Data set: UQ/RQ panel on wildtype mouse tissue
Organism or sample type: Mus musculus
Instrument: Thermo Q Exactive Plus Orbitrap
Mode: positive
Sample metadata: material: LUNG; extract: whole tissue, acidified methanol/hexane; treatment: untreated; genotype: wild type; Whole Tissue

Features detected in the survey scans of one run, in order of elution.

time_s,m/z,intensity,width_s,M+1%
410,930.701,2.6e4,7,-
410,622.413,2.5e4,7,-
412,785.576,3.2e4,12,-
412,845.681,2.5e4,6,-
412,823.756,2.3e4,8,-
412,851.576,2.3e4,12,-
412,822.767,4.7e4,7,52
412,839.667,3.1e4,9,-
412,955.719,2.8e4,7,-
412,901.652,2.5e4,4,-
412,648.472,2.4e4,7,-
412,605.613,2.3e4,12,-
412,783.611,2.3e4,12,-
413,948.755,3.2e4,4,-
414,888.744,3.1e4,11,-
414,847.621,2.5e4,7,-
414,721.482,2.3e4,3,-
415,679.453,3.9e4,6,-
415,952.675,3.1e4,4,-
415,825.590,2.4e4,6,-
415,881.648,6.8e4,6,-
416,796.513,3.0e4,3,-
416,788.603,2.3e4,18,-
417,704.513,2.4e4,71,-
418,775.445,5.9e4,4,-
418,683.363,5.9e4,10,-
418,841.687,5.9e4,36,-
418,647.462,5.5e4,7,43
418,899.695,5.0e4,12,-
418,743.433,4.8e4,17,-
418,644.370,4.0e4,14,-
418,701.410,4.0e4,9,-
418,839.654,3.6e4,4,-
418,872.740,3.5e4,5,-
418,932.663,3.5e4,14,-
418,902.687,3.5e4,13,-
418,616.624,3.3e4,6,-
418,801.450,3.2e4,14,-
418,721.489,3.2e4,76,-
418,618.619,3.1e4,28,-
